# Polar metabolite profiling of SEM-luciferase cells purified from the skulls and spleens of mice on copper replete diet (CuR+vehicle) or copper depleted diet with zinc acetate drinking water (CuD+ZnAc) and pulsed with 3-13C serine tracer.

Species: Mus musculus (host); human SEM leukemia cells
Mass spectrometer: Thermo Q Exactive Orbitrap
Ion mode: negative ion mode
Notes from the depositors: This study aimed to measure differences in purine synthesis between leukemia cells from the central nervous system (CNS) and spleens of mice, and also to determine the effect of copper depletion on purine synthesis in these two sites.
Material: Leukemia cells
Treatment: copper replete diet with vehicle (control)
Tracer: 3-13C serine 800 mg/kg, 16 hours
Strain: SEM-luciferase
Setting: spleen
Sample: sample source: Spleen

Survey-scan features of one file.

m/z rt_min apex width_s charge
310.978 4.68 1.2e6 13 -
145.015 4.68 1.1e6 8 -
130.023 4.68 8.9e5 22 -
908.022 4.70 3.3e6 22 1
394.749 4.70 1.7e6 7 -
261.062 4.70 1.4e6 21 -
108.976 4.70 7.0e5 9 -
292.965 4.72 1.9e6 38 -
432.922 4.72 1.1e6 39 -
230.009 4.72 9.8e5 23 -
219.983 4.72 8.4e5 10 -
226.010 4.74 1.7e6 8 -
87.009 4.74 1.1e6 16 -
261.991 4.74 1.0e6 13 -
286.920 4.74 7.3e5 14 -
168.046 4.76 1.1e6 11 -
257.956 4.78 1.2e6 15 -
185.987 4.78 1.1e6 21 -
340.205 4.78 9.0e5 39 -
135.945 4.80 7.9e5 16 -
228.008 4.82 9.0e5 8 -
176.018 4.82 7.8e5 8 -
214.010 4.82 6.9e5 14 -
594.980 4.84 3.0e6 52 -
822.914 4.84 2.6e6 23 -
98.992 4.84 7.2e5 31 -
119.035 4.84 6.4e5 7 -
83.025 4.84 6.0e5 9 -
294.994 4.86 1.2e6 32 -
262.984 4.86 1.1e6 9 -
199.992 4.86 1.1e6 10 -
167.005 4.86 1.1e6 10 -
212.076 4.86 7.7e5 21 -
111.991 4.86 7.0e5 11 -
394.756 4.87 1.7e6 13 -
205.160 4.87 9.2e5 13 -
91.717 4.87 8.8e5 23 -
204.086 4.89 2.0e6 15 -
136.994 4.89 9.5e5 18 -
364.991 4.91 2.7e6 10 -
338.958 4.91 1.8e6 33 -
154.997 4.91 1.7e6 25 -
625.952 4.91 1.1e6 26 -
156.996 4.91 8.5e5 6 -
316.041 4.91 8.1e5 25 -
394.902 4.93 7.9e5 8 -
99.009 4.97 1.7e6 5 -
258.096 4.97 1.3e6 10 -
220.974 4.97 7.9e5 8 -
395.017 4.97 7.8e5 8 -
382.949 4.97 6.2e5 6 -
245.039 4.99 3.1e6 133 -
396.998 4.99 9.4e5 21 -
205.982 4.99 5.7e5 9 -
177.002 4.99 5.0e5 9 -
147.020 5.01 7.6e5 17 -
214.120 5.03 8.2e5 14 -
274.000 5.03 7.6e5 9 -
219.983 5.03 7.3e5 10 -
196.041 5.03 7.0e5 9 -
154.058 5.05 2.0e6 23 -
174.984 5.05 1.2e6 21 -
395.023 5.05 9.0e5 9 -
141.985 5.07 6.3e5 14 -
144.031 5.07 5.9e5 11 -
106.041 5.08 2.5e6 15 -
722.163 5.08 1.2e6 23 -
382.966 5.08 9.5e5 30 -
156.001 5.08 8.1e5 38 -
168.046 5.08 7.4e5 23 -
109.041 5.10 2.4e6 8 -
197.481 5.10 2.3e6 13 -
99.009 5.10 1.9e6 10 -
258.092 5.10 1.6e6 18 -
307.004 5.10 1.4e6 36 -
83.025 5.10 1.2e6 6 -
418.943 5.10 9.0e5 35 -
708.148 5.10 7.5e5 29 -
161.036 5.10 7.1e5 8 -
180.988 5.10 6.2e5 9 -
147.015 5.10 4.5e5 9 -
394.760 5.12 1.3e6 12 -
834.906 5.12 9.0e5 35 -
261.990 5.12 8.2e5 11 -
178.988 5.12 6.3e5 13 -
119.035 5.12 5.6e5 9 -
293.177 5.14 1.2e6 40 -
257.872 5.14 1.1e6 23 -
395.996 5.16 1.1e6 9 -
134.047 5.16 9.4e5 16 -
121.030 5.16 5.8e5 15 -
395.182 5.18 1.8e6 31 -
312.173 5.18 1.1e6 54 -
199.991 5.18 7.0e5 15 -
108.004 5.18 5.4e5 28 -
395.001 5.22 3.2e6 31 -
159.030 5.22 2.0e6 23 -
154.996 5.22 8.8e5 8 -
230.009 5.22 5.4e5 13 -
220.974 5.22 5.3e5 12 -
759.974 5.24 3.2e6 92 -
276.017 5.24 2.1e6 102 -
828.897 5.24 1.0e6 41 -
228.951 5.24 8.7e5 9 -
722.164 5.24 7.9e5 9 -
257.868 5.26 1.1e6 30 -
492.933 5.26 7.6e5 23 -
377.055 5.28 1.9e6 10 -
394.917 5.28 1.2e6 33 -
76.748 5.28 4.0e5 7 -
214.995 5.30 6.8e5 9 -
141.020 5.32 2.9e6 17 -
394.757 5.32 1.7e6 29 -
277.991 5.32 1.3e6 46 -
395.942 5.32 1.2e6 20 -
178.044 5.32 7.9e5 17 -
232.986 5.32 7.6e5 16 -
396.935 5.33 9.2e5 18 -
154.981 5.33 5.9e5 29 -
289.038 5.35 2.8e6 21 -
98.743 5.35 2.7e6 18 -
394.924 5.35 2.0e6 55 -
595.994 5.35 1.3e6 22 -
257.960 5.35 1.1e6 12 -
152.985 5.35 8.6e5 21 -
399.962 5.35 8.6e5 9 -
154.996 5.35 7.2e5 13 -
205.974 5.35 5.6e5 14 -
395.001 5.37 2.9e6 36 -
394.751 5.37 1.4e6 21 -
396.998 5.37 6.8e5 29 -
176.984 5.37 5.4e5 6 -
140.991 5.39 6.4e5 25 -
73.030 5.41 6.4e5 16 -
122.025 5.41 5.0e5 20 -
71.014 5.43 2.2e6 25 -
394.917 5.43 1.2e6 8 -
373.023 5.43 1.1e6 16 -
88.988 5.43 7.8e5 21 -
389.007 5.43 6.9e5 24 -
189.004 5.43 6.3e5 17 -
88.108 5.45 6.3e5 37 -
91.717 5.45 6.1e5 27 -
118.015 5.45 5.8e5 14 -
217.021 5.45 5.4e5 15 -
87.009 5.47 2.0e6 12 -
263.041 5.47 1.6e6 21 -
392.037 5.47 1.4e6 28 -
192.024 5.47 1.3e6 23 -
102.020 5.49 3.7e6 12 -
174.013 5.49 2.8e6 22 -
537.010 5.49 1.0e6 24 -
406.994 5.49 8.5e5 31 -
146.082 5.49 8.2e5 20 -
395.024 5.49 7.3e5 12 -
605.004 5.49 6.4e5 37 -
181.012 5.49 4.0e5 8 -
83.014 5.51 2.8e6 22 -
364.053 5.51 2.1e6 10 -
115.004 5.51 1.8e6 20 -
223.083 5.51 1.6e6 18 -
395.996 5.51 1.4e6 32 -
608.975 5.51 1.2e6 18 -
273.006 5.51 8.6e5 10 -
790.976 5.51 8.2e5 25 -
363.038 5.51 7.7e5 7 -
128.072 5.51 7.2e5 27 -
599.020 5.51 5.5e5 12 -
257.960 5.51 5.3e5 8 -
250.057 5.51 5.2e5 12 -
150.002 5.51 4.7e5 17 -
78.906 5.51 3.1e5 25 -
415.009 5.53 2.8e6 21 -
408.048 5.53 1.1e6 28 -
281.052 5.53 9.9e5 20 -
228.994 5.53 9.7e5 15 -
277.010 5.53 9.0e5 20 -
335.017 5.53 7.5e5 15 -
365.976 5.53 7.0e5 12 -
210.983 5.53 4.6e5 22 -
226.997 5.55 3.5e6 22 -
383.048 5.55 2.7e6 20 -
216.015 5.55 1.8e6 23 -
365.037 5.55 1.2e6 16 -
124.988 5.55 9.5e5 13 -
113.992 5.55 8.2e5 25 -
503.196 5.55 7.9e5 17 -
219.015 5.55 7.8e5 25 -
172.026 5.57 1.6e6 21 -
208.986 5.57 1.3e6 25 -
163.062 5.57 7.7e5 17 -
144.031 5.57 7.7e5 24 -
112.004 5.57 5.9e5 24 -
103.040 5.57 4.2e5 12 -
106.996 5.58 2.2e6 8 -
199.991 5.58 5.4e5 18 -
393.039 5.58 5.1e5 17 -
246.024 5.58 4.6e5 10 -
142.963 5.58 4.2e5 13 -
243.062 5.58 4.1e5 12 -
232.047 5.58 3.6e5 8 -
154.963 5.60 1.6e6 24 -
399.962 5.60 3.8e5 15 -
425.005 5.62 9.1e5 36 -
76.748 5.62 2.3e5 9 -
588.991 5.64 1.0e6 38 -
88.107 5.64 4.8e5 25 -
226.013 5.64 4.6e5 12 -
124.994 5.66 1.0e6 17 -
340.204 5.66 6.2e5 14 -
156.996 5.66 3.6e5 9 -
245.031 5.68 4.4e5 8 -
394.763 5.70 5.5e5 13 -
556.026 5.72 5.0e5 10 -
153.993 5.74 9.4e5 28 -
300.018 5.74 4.6e5 7 -
110.025 5.76 8.9e5 107 -
257.871 5.76 4.2e5 16 -
395.016 5.78 7.1e5 20 -
722.163 5.78 5.0e5 6 -
127.004 5.80 1.7e6 39 -
200.998 5.80 3.2e5 21 -
88.108 5.82 2.6e5 18 -
394.762 5.83 5.6e5 13 -
260.970 5.83 5.3e5 8 -
243.990 5.83 3.9e5 8 -
97.041 5.83 3.6e5 9 -
256.974 5.83 3.5e5 9 -
103.040 5.83 2.9e5 9 -
98.994 5.83 2.7e5 9 -
584.978 5.85 1.6e6 44 -
155.976 5.85 4.9e5 10 -
214.987 5.85 4.0e5 10 -
243.063 5.85 3.9e5 9 -
174.002 5.85 2.8e5 8 -
330.048 5.87 2.9e6 8 -
139.990 5.87 2.7e6 17 -
201.026 5.87 1.3e6 21 -
316.041 5.87 6.6e5 41 -
418.943 5.87 6.3e5 15 -
135.971 5.87 4.3e5 77 -
399.962 5.87 3.7e5 12 -
378.972 5.89 6.3e5 17 -
599.952 5.89 4.5e5 7 -
129.056 5.89 2.9e5 14 -
141.017 5.91 3.4e6 30 -
153.992 5.91 8.2e5 10 -
585.981 5.91 4.4e5 5 -
101.061 5.91 3.8e5 36 -
108.022 5.91 2.0e5 8 -
719.039 5.93 3.6e5 6 -
212.003 5.93 2.5e5 12 -
122.086 5.95 3.1e6 25 -
726.997 5.95 4.6e5 14 -
760.970 5.97 1.9e6 82 1
117.075 5.97 1.8e6 28 -
124.994 5.97 4.8e5 6 -
245.016 5.97 4.4e5 16 -
274.026 5.99 7.1e5 12 -
774.966 5.99 6.1e5 10 -
523.076 5.99 6.1e5 13 -
247.027 5.99 5.3e5 12 -
249.026 5.99 3.9e5 8 -
318.052 5.99 3.2e5 15 -
275.022 6.01 2.7e6 14 1
363.039 6.01 2.1e6 16 1
120.070 6.01 1.9e6 9 -
291.036 6.01 1.6e6 20 -
159.011 6.01 1.4e6 10 -
203.037 6.01 6.8e5 13 -
129.039 6.01 5.2e5 44 -
165.077 6.01 4.7e5 17 -
818.596 6.01 3.5e5 14 -
180.034 6.01 3.2e5 8 -
124.004 6.01 3.1e5 10 -
267.036 6.01 2.5e5 6 -
210.983 6.01 2.1e5 6 -
172.026 6.03 2.2e6 17 1
300.018 6.03 8.6e5 17 1
548.969 6.03 5.5e5 9 1
377.055 6.03 5.5e5 13 -
320.063 6.03 4.1e5 15 -
782.949 6.03 4.0e5 12 -
293.033 6.03 3.9e5 6 -
555.022 6.05 2.1e6 15 1
319.049 6.05 1.0e6 15 -
351.961 6.05 6.7e5 14 -
74.025 6.05 5.4e5 23 -
728.995 6.05 4.3e5 10 -
315.036 6.05 3.8e5 18 -
236.005 6.06 1.3e6 14 -
219.015 6.06 1.0e6 30 -
121.030 6.06 8.1e5 88 -
318.933 6.06 5.3e5 16 -
389.055 6.06 4.4e5 14 -
173.046 6.06 4.2e5 15 -
316.740 6.06 3.7e5 7 -
161.036 6.06 3.3e5 41 -
120.039 6.06 2.6e5 14 -
335.063 6.08 5.9e5 20 -
217.021 6.08 5.1e5 25 -
362.043 6.08 5.0e5 17 -
425.990 6.08 4.9e5 13 -
389.820 6.08 4.3e5 13 -
188.101 6.08 2.7e5 13 -
76.012 6.08 2.7e5 10 -
776.964 6.08 2.5e5 8 -
273.025 6.08 2.4e5 12 -
185.057 6.08 2.2e5 6 -
254.016 6.10 3.6e6 16 -
390.038 6.10 3.3e6 22 -
207.051 6.10 2.2e6 52 -
286.920 6.10 1.9e6 31 -
373.023 6.10 1.4e6 15 -
185.987 6.10 8.8e5 62 -
387.822 6.10 8.0e5 15 -
201.982 6.10 6.1e5 17 -
137.025 6.10 5.8e5 69 -
379.979 6.10 5.1e5 23 -
246.024 6.10 3.6e5 12 -
273.006 6.10 3.3e5 32 -
90.028 6.10 3.2e5 16 -
571.017 6.10 2.8e5 6 -
625.065 6.10 2.6e5 6 -
103.040 6.10 2.6e5 7 -
360.997 6.10 2.5e5 8 -
382.966 6.12 2.4e6 17 1
287.042 6.12 1.3e6 16 -
784.156 6.12 1.2e6 16 1
593.961 6.12 1.1e6 13 -
386.974 6.12 9.6e5 13 -
477.070 6.12 5.0e5 38 -
372.027 6.12 4.3e5 17 -
155.010 6.12 4.2e5 9 -
185.010 6.12 3.3e5 8 -
157.026 6.12 3.1e5 13 -
493.064 6.12 2.5e5 10 -
155.047 6.12 2.2e5 9 -
189.041 6.14 2.5e6 14 -
333.047 6.14 2.3e6 15 1
142.015 6.14 2.2e6 16 -
174.013 6.14 2.1e6 16 1
120.999 6.14 1.8e6 14 -
378.989 6.14 1.2e6 14 -
203.020 6.14 8.3e5 16 -
391.573 6.14 7.9e5 18 -
187.025 6.14 7.6e5 17 -
137.036 6.14 6.4e5 14 -
359.003 6.14 6.3e5 16 -
447.060 6.14 6.2e5 15 -
557.020 6.14 6.1e5 12 -
345.024 6.14 5.6e5 14 -
126.020 6.14 5.0e5 77 -
463.081 6.14 4.8e5 21 -
192.034 6.14 4.5e5 15 -
338.074 6.14 4.3e5 12 -
256.095 6.14 3.9e5 13 -
187.098 6.16 3.2e6 16 -
275.041 6.16 2.0e6 21 -
241.021 6.16 1.9e6 9 -
165.997 6.16 1.6e6 13 -
150.002 6.16 1.5e6 11 -
106.041 6.16 1.5e6 3 -
167.005 6.16 1.4e6 9 -
249.062 6.16 1.3e6 46 -
116.036 6.16 1.2e6 17 -
197.031 6.16 1.1e6 7 -
288.918 6.16 9.5e5 36 -
291.009 6.16 9.5e5 16 -
203.057 6.16 9.5e5 16 -
167.035 6.16 8.8e5 15 -
151.027 6.16 8.5e5 15 -
193.024 6.16 7.1e5 26 -
381.971 6.16 6.5e5 16 -
322.998 6.16 5.5e5 11 -
422.064 6.16 5.2e5 18 -
244.008 6.16 5.1e5 14 -
460.901 6.16 4.6e5 40 -
298.003 6.16 4.2e5 14 -
73.030 6.16 4.0e5 51 -
242.079 6.16 3.5e5 14 -
345.064 6.16 3.4e5 12 -
251.078 6.16 3.3e5 8 -
122.007 6.16 3.1e5 12 -
579.002 6.16 2.8e5 7 -
451.074 6.16 2.7e5 5 -
305.052 6.18 9.8e5 47 -
189.022 6.18 9.4e5 7 -
231.052 6.18 9.2e5 18 -
307.970 6.18 7.8e5 7 -
125.025 6.18 7.2e5 28 -
348.964 6.18 4.6e5 17 -
953.333 6.18 4.2e5 9 -
405.030 6.18 3.9e5 25 -
573.093 6.18 3.7e5 17 -
495.064 6.18 3.3e5 7 -
373.079 6.18 3.2e5 11 -
290.967 6.18 3.1e5 11 -
155.035 6.18 3.1e5 11 -
350.994 6.18 2.8e5 15 -
